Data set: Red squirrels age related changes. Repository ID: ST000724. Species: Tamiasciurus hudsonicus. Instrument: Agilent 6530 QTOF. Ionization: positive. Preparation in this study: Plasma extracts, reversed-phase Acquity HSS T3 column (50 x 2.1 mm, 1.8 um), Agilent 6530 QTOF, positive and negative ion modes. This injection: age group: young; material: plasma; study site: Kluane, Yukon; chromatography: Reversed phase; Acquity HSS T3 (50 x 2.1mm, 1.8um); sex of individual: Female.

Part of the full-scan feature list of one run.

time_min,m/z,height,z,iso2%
21.20,401.235,4.6e3,1,-
21.25,333.205,4.7e3,1,-
21.25,433.333,4.6e3,1,-
21.25,253.216,2.8e3,1,-
21.25,455.314,4.1e3,1,-
21.26,403.247,3.8e3,1,-
21.29,540.365,1.2e4,1,-
21.29,301.217,1.2e4,1,-
21.29,265.178,1.1e4,1,-
21.29,183.174,8.7e3,1,-
21.29,243.195,7.7e3,-,-
21.29,317.212,7.6e3,1,-
21.30,281.247,6.2e3,-,-
21.30,340.253,5.0e3,-,-
21.30,358.276,4.4e3,-,-
21.30,562.346,3.1e3,-,-
21.30,269.211,4.7e3,1,-
21.32,411.302,7.3e3,-,-
21.34,371.324,4.9e3,-,-
21.35,413.266,1.2e4,1,13
21.35,373.275,3.5e3,1,-
21.36,413.268,1.3e4,1,-
21.39,427.282,9.6e3,1,-
21.40,429.263,5.4e3,1,-
21.41,468.310,1.6e4,1,8
21.41,482.309,5.9e3,1,-
21.41,492.309,5.4e3,1,14
21.42,490.293,4.2e3,1,-
21.45,293.209,8.6e3,1,-
21.46,335.217,6.7e3,1,-
21.46,392.276,5.5e3,-,-
21.47,297.242,9.1e3,1,-
21.47,269.209,7.3e3,1,-
21.48,452.313,5.5e3,-,-
21.50,525.301,3.2e3,-,-
21.50,414.357,3.9e3,-,-
21.50,429.264,3.9e3,-,-
21.51,225.185,6.8e3,1,-
21.51,289.179,4.1e3,-,-
21.51,373.242,4.0e3,-,-
21.53,307.225,4.7e3,-,-
21.54,255.231,1.1e4,-,-
21.55,427.283,1.4e4,1,-
21.55,405.299,5.5e3,1,-
21.55,743.482,3.7e3,-,-
21.55,335.222,3.5e3,-,-
21.55,777.403,1.3e4,1,16
21.55,493.362,1.2e4,1,-
21.56,655.398,1.7e4,1,13
21.56,299.202,1.1e4,1,-
21.56,561.378,9.0e3,1,-
21.56,384.314,3.0e3,-,-
21.57,293.210,9.2e3,1,-
21.57,349.235,5.5e3,-,-
21.58,313.235,6.8e3,1,-
21.58,635.426,5.0e3,1,-
21.59,277.183,1.0e4,1,-
21.59,375.252,4.0e3,-,-
21.60,433.331,4.0e3,-,-
21.60,455.313,8.9e3,1,14
21.60,429.268,4.0e3,1,32
21.60,443.266,3.2e3,-,-
21.61,322.271,4.2e3,-,-
21.64,302.221,3.1e3,-,-
21.65,253.632,7.7e3,2,-
21.65,343.225,1.5e4,1,7
21.65,440.315,1.1e4,1,-
21.65,287.237,9.8e3,1,-
21.65,304.239,5.0e3,-,-
21.65,357.261,4.0e3,-,-
21.65,531.262,3.0e3,-,-
21.66,341.210,1.2e4,1,-
21.66,503.335,6.4e3,1,-
21.66,639.459,3.5e3,1,-
21.66,303.232,3.1e3,-,-
21.67,269.225,4.0e3,1,-
21.68,542.324,5.1e3,-,-
21.68,126.981,2.8e3,-,-
21.70,285.222,8.3e3,1,-
21.70,414.358,4.8e3,-,-
21.70,255.230,4.0e3,1,-
21.70,627.438,3.0e3,-,-
21.70,399.238,7.6e3,1,-
21.70,322.271,5.9e3,-,-
21.70,455.282,5.3e3,1,-
21.70,637.443,4.6e3,1,-
21.71,351.189,1.7e4,-,-
21.71,540.308,1.6e4,1,-
21.71,330.264,7.6e3,-,-
21.71,309.239,7.2e3,1,-
21.71,663.415,6.4e3,1,17
21.71,369.160,4.9e3,-,-
21.71,367.161,3.1e3,-,-
21.72,237.186,1.3e4,1,-
21.72,293.210,1.0e4,1,-
21.72,383.222,8.7e3,1,-
21.73,757.517,3.4e3,1,-
21.74,445.292,6.4e3,1,-
21.74,387.284,4.4e3,-,-
21.74,513.320,3.6e3,-,-
21.74,211.205,3.3e3,-,-
21.75,517.308,3.1e3,-,-
21.75,471.305,2.8e3,-,-
21.75,371.294,1.8e4,-,-
21.75,239.164,1.1e4,1,-
21.75,835.602,5.7e3,-,-
21.75,385.239,5.0e3,1,-
21.75,452.370,4.8e3,-,-
21.76,99.969,4.0e3,-,-
21.76,140.994,3.7e3,-,-
21.76,485.322,2.9e3,1,-
21.77,141.959,7.7e3,-,-
21.77,145.954,4.3e3,-,-
21.77,186.981,4.1e3,-,-
21.77,515.336,3.6e3,-,-
21.77,517.313,3.0e3,-,-
21.78,184.985,9.1e3,-,-
21.78,432.280,3.8e3,-,-
21.79,405.299,1.2e4,1,-
21.79,111.117,1.1e4,1,-
21.79,304.248,5.4e3,-,-
21.80,143.959,1.1e4,-,-
21.80,287.223,7.0e3,-,-
21.80,723.512,5.0e3,1,-
21.80,807.572,4.1e3,1,-
21.81,445.306,4.1e3,-,-
21.81,345.240,3.6e3,-,-
21.82,772.546,4.7e3,-,-
21.82,641.466,3.0e3,-,-
21.83,402.239,1.3e4,-,-
21.83,410.325,8.4e3,-,-
21.83,263.236,7.3e3,-,-
21.83,355.182,3.7e3,-,-
21.83,369.383,3.0e3,1,-
21.84,528.308,9.1e3,1,19
21.84,296.132,7.8e3,-,-
21.84,383.221,6.2e3,-,-
21.84,428.369,5.3e3,-,-
21.84,307.121,4.4e3,-,-
21.84,300.128,3.8e3,-,-
21.84,377.200,3.6e3,-,-
21.84,290.640,3.5e3,-,-
21.85,239.133,1.7e4,-,-
21.85,439.310,1.6e4,1,-
21.85,327.152,1.3e4,1,-
21.85,506.324,1.1e4,1,10
21.85,285.139,9.9e3,-,-
21.85,298.134,9.2e3,-,-
21.85,245.150,5.1e3,-,-
21.85,271.159,3.9e3,-,-
21.85,394.212,3.7e3,-,-
21.85,326.166,3.2e3,-,-
21.85,409.288,2.9e3,-,-
21.85,201.185,2.9e3,-,-
21.85,307.226,9.3e3,-,-
21.85,335.211,4.5e3,-,-
21.85,140.583,4.0e3,-,-
21.85,608.296,3.6e3,-,-
21.85,512.337,2.9e3,-,-
21.85,318.147,2.9e3,-,-
21.86,363.223,1.8e4,1,-
21.86,279.146,5.7e3,2,-
21.86,437.236,3.9e3,-,-
21.86,308.226,3.8e3,-,-
21.86,598.270,3.5e3,-,-
21.86,521.331,3.0e3,-,-
21.86,400.379,2.9e3,-,-
21.87,291.196,4.6e3,-,-
21.87,537.347,4.5e3,-,-
21.87,260.641,3.5e3,-,-
21.88,427.765,2.9e3,-,-
21.88,355.189,2.9e3,-,-
21.89,299.259,1.8e4,1,-
21.89,454.302,3.0e3,-,-
21.90,476.278,1.6e4,1,-
21.90,434.325,7.7e3,-,-
21.90,498.264,4.2e3,-,-
21.90,331.258,3.8e3,-,-
21.90,423.185,3.3e3,-,-
21.91,417.166,1.4e4,1,-
21.91,239.201,7.1e3,1,-
21.91,697.432,5.2e3,1,-
21.91,209.085,5.1e3,2,-
21.91,361.222,4.5e3,-,-
21.91,293.212,4.2e3,-,-
21.91,407.275,3.2e3,-,-
21.91,272.258,2.9e3,-,-
21.92,211.027,8.3e3,-,-
21.92,795.374,6.5e3,1,22
21.92,193.017,6.5e3,-,-
21.92,298.270,6.0e3,-,-
21.92,455.743,5.8e3,1,-
21.92,398.232,5.6e3,-,-
21.92,476.164,5.0e3,-,-
21.92,433.299,4.7e3,-,-
21.92,715.412,4.2e3,1,27
21.92,801.389,4.1e3,1,-
21.92,916.497,3.3e3,1,-
21.92,120.995,3.2e3,-,-
21.92,289.188,3.1e3,-,-
21.92,721.427,2.9e3,-,-
21.93,389.306,1.1e4,1,-
21.93,337.214,6.4e3,1,-
21.93,452.283,5.8e3,-,-
21.93,513.304,3.8e3,1,-
21.93,341.261,3.6e3,-,-
21.94,255.231,3.1e3,-,-
21.94,415.764,3.1e3,2,-
21.95,373.238,1.7e4,1,7
21.95,266.640,1.4e4,1,-
21.95,442.389,8.1e3,-,-
21.95,341.209,5.4e3,-,-
21.95,305.247,4.8e3,1,-
21.95,343.227,4.0e3,1,-
21.95,267.145,3.9e3,-,-
21.96,457.295,1.0e4,1,-
21.96,141.959,7.7e3,-,-
21.96,455.389,5.3e3,-,-
21.96,435.308,3.2e3,-,-
21.96,351.252,2.8e3,-,-
21.97,116.986,2.8e3,-,-
21.99,976.624,3.7e3,-,-
22.00,289.633,6.4e3,-,-
22.00,604.293,4.6e3,-,-
22.00,558.297,4.1e3,-,-
22.00,806.464,3.0e3,-,-
22.00,801.986,1.8e4,2,-
22.00,288.634,1.6e4,2,-
22.00,548.301,1.5e4,2,-
22.00,807.966,8.2e3,2,-
22.00,287.634,7.0e3,2,-
22.00,806.963,5.5e3,2,-
22.00,546.797,5.2e3,-,-
22.00,547.801,4.2e3,-,-
22.00,270.279,2.9e3,-,-
22.02,810.976,6.2e3,2,-
22.02,290.134,2.9e3,2,-
22.03,551.312,1.0e4,2,-
22.03,779.970,4.6e3,2,-
22.03,813.977,4.1e3,2,-
22.03,560.297,3.7e3,-,-
22.03,518.788,3.5e3,-,-
22.03,529.291,3.3e3,2,-
22.03,559.297,3.2e3,-,-
22.03,777.953,2.9e3,2,-
22.04,260.639,1.1e4,2,-
22.04,963.640,9.5e3,1,-
22.04,501.285,7.2e3,-,-
22.04,959.609,7.1e3,1,18
22.04,518.295,7.1e3,-,-
22.04,563.314,3.5e3,2,-
22.04,789.952,3.4e3,-,-
22.04,822.975,2.9e3,2,-
22.05,291.647,1.7e4,2,-
22.05,341.208,7.9e3,-,-
22.05,300.632,4.7e3,2,-
22.05,955.574,4.2e3,-,-
22.05,981.589,3.8e3,1,65
22.05,382.272,1.3e4,1,-
22.05,258.624,6.2e3,-,-
22.06,590.321,1.0e4,1,10
22.06,454.331,6.1e3,-,-
22.07,526.295,1.7e4,1,-
22.07,385.290,1.3e4,1,-
22.07,270.625,6.3e3,2,-
22.08,508.340,9.9e3,-,-
22.08,516.305,5.2e3,-,-
22.08,307.231,3.8e3,-,-
22.08,116.986,3.0e3,-,-
22.09,275.162,1.7e4,-,-
22.09,143.959,1.6e4,-,-
22.09,184.985,1.2e4,1,49
22.09,141.959,7.7e3,-,-
22.09,145.954,6.5e3,-,-
22.09,121.051,6.4e3,-,-
22.09,140.994,4.7e3,-,-
22.09,556.338,4.0e3,1,-
22.09,305.244,3.2e3,-,-
22.09,409.301,3.0e3,-,-
22.10,468.390,1.7e4,1,-
22.10,297.243,1.3e4,-,-
22.10,299.257,1.3e4,1,-
22.10,311.257,1.2e4,-,-
22.10,424.363,9.9e3,-,-
22.10,459.310,7.4e3,-,-
22.10,534.353,7.2e3,-,-
22.10,398.362,7.1e3,-,-
22.10,99.969,5.7e3,-,-
22.10,329.266,5.3e3,-,-
22.10,407.337,4.8e3,-,-
22.10,437.314,3.8e3,-,-
22.10,412.201,3.7e3,-,-
22.10,381.266,3.6e3,-,-
22.10,512.416,1.0e4,1,-
22.11,548.301,1.7e4,2,-
22.11,288.634,1.4e4,-,-
22.11,801.984,9.2e3,2,-
22.11,551.312,6.0e3,-,-
22.11,289.633,5.6e3,-,-
22.11,806.964,4.9e3,2,-
22.11,547.797,4.3e3,-,-
22.12,807.965,9.0e3,2,-
22.12,810.977,4.2e3,2,-
22.17,955.576,1.3e4,1,18
22.17,561.396,6.7e3,1,-
22.18,979.575,1.2e4,1,21
22.18,605.421,3.5e3,1,-
22.18,456.403,3.1e3,1,-
22.19,524.278,1.3e4,1,-
22.19,269.247,4.7e3,1,-
22.20,534.352,1.3e4,-,-
22.20,995.611,1.0e4,1,-
22.20,786.973,5.1e3,2,-
22.20,778.465,4.4e3,2,-
22.20,515.309,8.8e3,2,-
22.20,527.811,8.2e3,-,-
22.20,539.811,6.7e3,-,-
22.20,536.302,5.9e3,2,-
22.20,528.306,5.0e3,2,-
22.20,276.633,4.0e3,-,-
22.20,789.974,3.9e3,2,-
22.20,765.956,3.8e3,2,-
22.21,288.633,6.1e3,-,-
22.21,774.971,4.0e3,2,-
22.21,258.623,3.9e3,-,-
22.22,283.263,1.0e4,1,-
22.22,291.647,6.1e3,2,-
22.22,463.305,5.5e3,1,-
22.22,393.233,5.0e3,-,-
22.22,590.321,4.0e3,-,-
22.22,289.632,3.3e3,2,-
22.22,273.649,3.0e3,-,-
22.22,556.338,2.9e3,-,-
22.23,323.255,1.8e4,1,7
22.23,530.319,1.7e4,1,-
22.23,415.213,1.4e4,1,-
22.23,507.328,9.3e3,-,-
22.24,548.352,1.0e4,-,-
22.24,353.175,7.0e3,-,-
22.24,294.176,3.8e3,-,-
22.24,249.151,3.7e3,-,-
22.25,551.353,1.0e4,-,-
22.25,437.303,1.0e4,-,-
22.25,292.656,8.9e3,-,-
22.25,882.580,6.5e3,-,-
22.25,552.343,5.4e3,-,-
22.25,84.960,1.8e4,-,-
22.25,347.257,1.5e4,1,-
22.25,504.310,8.7e3,1,-
22.25,331.226,7.9e3,-,-
22.25,145.955,7.2e3,-,-
22.25,309.238,7.0e3,1,-
22.25,140.995,5.2e3,-,-
22.25,883.572,4.1e3,-,-
22.25,357.237,3.4e3,-,-
22.25,461.777,3.0e3,-,-
22.25,202.112,2.9e3,-,-
22.25,485.324,2.8e3,-,-
22.25,142.990,2.8e3,-,-
22.26,143.959,1.8e4,-,-
22.26,184.986,1.4e4,1,41
22.26,595.380,1.0e4,1,13
22.26,639.406,9.3e3,1,-
22.26,299.257,8.6e3,1,-
22.26,510.351,6.8e3,-,-
22.26,141.960,6.6e3,-,-
22.26,99.970,6.3e3,-,-
22.26,382.292,6.2e3,-,-
22.26,329.246,4.6e3,-,-
22.26,590.420,4.5e3,1,-
22.26,457.296,4.2e3,-,-
22.26,403.223,4.0e3,-,-
22.26,305.248,4.0e3,-,-
22.26,532.335,3.4e3,-,-
22.26,634.451,3.4e3,1,-
22.27,417.334,1.1e4,1,-
22.27,363.251,9.6e3,-,-
22.27,683.432,7.6e3,1,15
22.27,592.336,7.5e3,1,-
22.27,439.317,7.0e3,-,-
22.27,449.776,5.5e3,2,-
22.28,765.984,1.1e4,2,-
22.28,524.798,1.1e4,2,-
22.28,276.634,9.1e3,2,-
22.28,297.147,7.6e3,2,-
22.28,771.479,5.9e3,-,-
22.28,774.969,4.0e3,-,-
22.28,523.801,3.4e3,-,-
22.29,771.962,9.8e3,2,-
22.29,770.965,4.4e3,-,-
22.33,524.804,4.9e3,-,-
22.34,971.607,5.3e3,1,26
22.34,775.984,4.8e3,2,-
22.34,963.675,3.6e3,1,-
22.34,972.605,3.2e3,1,-
22.34,494.295,3.1e3,-,-
22.35,975.642,1.6e4,1,24
22.35,997.623,5.3e3,1,-
22.35,468.347,4.2e3,-,-
22.35,239.201,4.0e3,-,-
